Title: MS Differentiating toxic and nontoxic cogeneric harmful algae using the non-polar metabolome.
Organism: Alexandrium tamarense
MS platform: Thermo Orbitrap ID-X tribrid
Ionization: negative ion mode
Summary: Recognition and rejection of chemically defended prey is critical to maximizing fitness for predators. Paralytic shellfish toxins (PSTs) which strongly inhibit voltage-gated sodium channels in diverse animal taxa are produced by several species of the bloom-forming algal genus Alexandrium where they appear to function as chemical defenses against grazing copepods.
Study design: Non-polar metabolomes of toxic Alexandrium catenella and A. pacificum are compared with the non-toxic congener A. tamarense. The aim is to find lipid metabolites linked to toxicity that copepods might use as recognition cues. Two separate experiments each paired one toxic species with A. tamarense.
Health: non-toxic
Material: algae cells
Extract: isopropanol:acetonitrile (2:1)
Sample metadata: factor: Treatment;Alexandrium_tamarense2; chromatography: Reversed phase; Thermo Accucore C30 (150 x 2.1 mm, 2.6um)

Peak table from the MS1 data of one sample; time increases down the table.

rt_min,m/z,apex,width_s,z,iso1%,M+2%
5.71,1374.010,2.6e5,2,1,95,43
5.71,639.477,2.5e5,4,1,52,-
5.71,591.404,2.0e5,3,1,39,-
5.71,727.507,1.7e5,4,1,36,-
5.71,949.498,1.6e5,3,-,-,-
5.71,635.634,1.5e5,7,1,51,-
5.72,731.528,5.1e5,6,1,49,-
5.72,1490.058,2.7e5,3,1,119,67
5.72,248.961,2.2e5,4,-,-,-
5.72,717.615,1.7e5,6,1,52,-
5.72,730.531,1.4e5,4,-,-,-
5.73,565.405,2.1e5,3,-,-,-
5.73,1676.080,1.5e5,4,1,90,99
5.74,1832.049,4.9e5,4,1,170,-
5.74,1626.063,2.5e5,4,1,130,80
5.75,723.484,1.8e5,5,-,-,-
5.75,1897.086,1.6e5,5,-,-,-
5.76,173.436,1.9e5,8,-,-,-
5.77,973.512,7.0e5,6,1,71,37
5.77,848.348,4.0e5,4,1,41,-
5.77,1000.529,2.5e5,5,1,74,31
5.77,799.515,2.2e5,4,1,48,-
5.77,961.496,1.7e5,6,1,62,-
5.77,1058.506,1.4e5,4,-,-,-
5.78,1054.529,4.4e5,4,1,37,-
5.78,1119.515,2.8e5,6,1,77,34
5.78,1898.086,2.0e5,4,1,62,-
5.78,1572.161,1.7e5,4,1,73,46
5.78,937.534,1.6e5,7,-,-,-
5.79,705.579,8.2e5,5,1,41,12
5.79,757.543,1.7e5,5,-,-,-
5.79,1652.080,1.4e5,5,1,68,-
5.80,778.561,1.6e5,5,-,-,-
5.82,724.519,4.5e5,4,1,51,-
5.82,988.710,2.7e5,6,1,69,26
5.82,1549.085,1.7e5,4,1,121,75
5.82,678.529,3.7e5,4,1,41,-
5.83,600.512,2.6e5,6,1,38,36
5.83,715.532,2.5e5,5,1,62,-
5.84,749.605,3.3e5,6,1,44,24
5.84,748.503,1.7e5,5,-,-,-
5.85,749.499,7.5e5,4,1,33,12
5.85,789.565,4.6e5,5,1,42,15
5.85,1576.047,2.9e5,5,1,121,75
5.85,1009.555,2.2e5,4,1,78,-
5.85,799.582,2.0e5,5,-,-,-
5.86,967.509,8.5e5,4,1,76,21
5.86,921.503,4.7e5,4,1,62,18
5.86,750.550,1.7e5,5,1,44,-
5.87,1258.005,5.4e5,4,1,72,38
5.87,775.621,2.4e5,5,1,57,-
5.87,1257.008,1.4e5,5,-,-,-
5.88,825.604,2.1e5,9,-,-,-
5.88,672.534,1.9e5,5,1,49,-
5.88,1662.873,1.8e5,5,1,135,91
5.89,551.517,4.5e5,5,1,39,-
5.89,637.505,4.0e5,4,1,42,-
5.89,627.476,2.0e5,3,1,54,-
5.90,1123.710,2.8e5,5,1,76,32
5.90,174.956,1.7e5,11,-,-,-
5.90,907.667,1.4e5,6,1,68,-
5.90,708.578,1.4e5,5,-,-,-
5.91,159.975,3.4e5,8,-,-,-
5.91,1075.713,2.1e5,4,1,65,37
5.92,706.531,1.9e5,4,-,-,-
5.92,777.600,1.9e5,4,1,36,-
5.93,830.592,7.7e5,4,1,49,-
5.93,707.527,6.6e5,4,1,37,-
5.93,591.535,2.0e5,10,1,44,-
5.94,883.523,2.0e5,4,1,62,-
5.94,1033.666,1.8e5,5,1,52,-
5.94,1382.749,1.8e5,6,1,79,-
5.94,1346.750,1.6e5,4,1,73,-
5.96,1027.566,1.5e5,4,1,67,-
5.96,986.707,1.5e5,7,1,90,-
5.96,709.562,1.4e5,6,1,39,-
5.97,912.503,2.8e5,5,1,33,-
5.97,977.490,1.4e5,5,1,81,-
5.98,678.648,1.7e5,6,1,31,-
5.99,1255.701,5.6e5,6,1,75,28
5.99,1073.697,2.9e5,6,1,79,-
5.99,809.609,2.0e5,8,1,65,-
5.99,721.671,1.7e5,22,-,-,-
5.99,627.346,1.6e5,7,2,98,-
6.00,817.657,4.8e5,6,1,70,22
6.00,997.578,1.9e5,2,-,-,-
6.02,647.634,3.6e5,7,1,52,-
6.02,731.527,3.6e5,6,-,-,-
6.02,667.515,1.7e5,8,1,41,-
6.04,785.536,3.5e5,6,1,58,-
6.05,998.577,2.2e5,4,1,35,-
6.05,345.104,2.0e5,15,-,-,-
6.05,843.672,1.8e5,4,1,55,-
6.05,1063.563,1.6e5,4,1,90,-
6.05,732.531,1.5e5,6,-,-,-
6.06,749.605,1.5e5,6,1,51,-
6.06,259.002,1.4e5,19,-,-,-
6.07,299.099,3.7e5,16,-,-,-
6.08,719.594,6.5e5,5,1,45,11
6.08,1147.713,5.5e5,6,1,70,27
6.08,705.676,1.8e5,8,-,-,-
6.08,1101.741,1.7e5,5,-,-,-
6.09,663.629,5.6e5,19,-,-,-
6.09,691.661,2.4e5,19,1,52,-
6.10,761.703,3.4e5,10,1,54,-
6.10,341.004,1.6e5,23,-,-,-
6.10,823.646,1.5e5,10,1,68,-
6.10,819.672,1.5e5,8,1,61,-
6.11,248.961,5.1e5,7,-,-,-
6.11,791.616,3.1e5,4,1,62,-
6.11,605.551,2.0e5,11,1,63,-
6.11,669.512,1.4e5,4,1,56,-
6.12,883.667,8.0e5,4,1,57,17
6.12,716.552,4.5e5,9,-,-,-
6.12,654.500,3.0e5,4,-,-,-
6.12,693.531,3.0e5,4,1,65,-
6.12,293.176,2.8e5,19,1,24,-
6.12,873.662,1.8e5,4,1,69,-
6.12,497.025,1.5e5,3,-,-,-
6.13,1180.117,4.6e5,2,1,75,43
6.13,638.553,4.4e5,3,1,30,26
6.13,566.551,4.1e5,3,1,29,-
6.13,629.547,3.7e5,4,1,53,-
6.13,670.563,2.5e5,4,1,51,-
6.13,1018.512,2.2e5,3,1,81,-
6.13,937.534,1.7e5,3,1,82,-
6.13,797.631,1.4e5,2,-,-,-
6.14,966.567,1.4e5,2,-,-,-
6.15,898.580,3.3e5,4,1,48,-
6.15,723.535,2.3e5,8,-,-,-
6.15,724.539,2.1e5,5,-,-,-
6.15,807.756,1.6e5,4,1,35,-
6.16,1576.131,3.3e5,4,1,136,-
6.16,723.484,3.1e5,6,1,45,-
6.16,997.583,2.8e5,5,-,-,-
6.16,1604.079,1.6e5,2,1,73,78
6.17,749.499,2.5e5,8,1,76,-
6.17,1797.167,1.7e5,4,1,144,87
6.17,1955.152,1.6e5,5,-,-,-
6.18,173.435,2.5e5,6,-,-,-
6.18,1578.137,2.9e5,5,-,-,-
6.18,1431.880,1.5e5,6,1,78,-
6.18,765.570,1.5e5,6,-,-,-
6.19,1148.549,2.6e5,6,1,57,-
6.19,1066.578,1.6e5,4,1,86,-
6.19,1962.150,1.4e5,3,-,-,-
6.20,1001.543,6.8e5,5,1,82,48
6.20,810.556,4.6e5,6,1,59,25
6.20,1963.152,3.0e5,4,1,56,-
6.20,1028.561,2.9e5,6,1,71,-
6.20,1396.766,2.6e5,4,1,59,33
6.20,775.515,2.3e5,7,1,56,-
6.20,1124.557,1.7e5,3,-,-,-
6.20,1952.144,1.4e5,4,1,155,-
6.21,933.683,5.2e5,7,1,85,25
6.21,1334.750,2.4e5,6,1,77,-
6.21,764.566,2.3e5,7,-,-,-
6.21,1097.731,1.9e5,5,1,70,-
6.21,173.436,1.8e5,3,-,-,-
6.22,1147.547,2.7e5,7,-,-,-
6.22,707.527,2.6e5,6,1,52,-
6.22,1895.125,1.9e5,4,-,-,-
6.22,1108.588,1.4e5,6,-,-,-
6.22,1143.571,1.4e5,6,1,59,-
6.23,927.550,5.4e5,4,1,78,-
6.23,925.534,1.6e5,4,1,78,-
6.23,815.641,1.5e5,12,-,-,-
6.24,1848.081,2.2e5,3,1,171,107
6.25,935.519,5.7e5,7,1,66,-
6.25,959.699,2.2e5,4,1,69,-
6.26,1047.681,1.6e5,5,1,62,-
6.28,715.646,2.1e5,4,1,42,-
6.29,991.489,4.9e5,3,-,-,-
6.29,996.676,4.1e5,4,1,54,18
6.29,883.514,2.3e5,5,-,-,-
6.29,1954.061,1.9e5,3,1,146,-
6.29,692.340,1.9e5,4,1,46,-
6.29,828.657,1.4e5,6,1,68,-
6.30,1007.487,2.2e5,2,-,-,-
6.30,248.961,2.4e5,8,-,-,-
6.30,783.559,2.3e5,5,1,59,-
6.31,1055.478,9.5e5,5,1,67,39
6.31,1656.029,6.5e5,3,1,127,100
6.31,1929.982,3.8e5,3,1,127,-
6.31,771.615,3.5e5,4,1,49,-
6.31,817.656,2.4e5,6,1,57,-
6.31,1410.068,2.2e5,4,1,87,-
6.31,797.630,1.8e5,4,1,62,-
6.31,664.633,1.6e5,6,-,-,-
6.31,765.600,1.4e5,2,-,-,-
6.32,825.531,7.1e5,4,1,57,11
6.32,713.536,5.1e5,4,1,60,30
6.32,827.514,3.5e5,6,1,65,-
6.32,703.507,2.7e5,4,1,67,33
6.32,977.462,1.8e5,3,1,55,110
6.32,703.661,1.5e5,5,-,-,-
6.32,1071.472,1.5e5,3,1,89,-
6.33,756.547,7.9e5,5,-,-,-
6.33,677.645,4.0e5,6,1,47,-
6.33,992.488,3.6e5,5,1,43,-
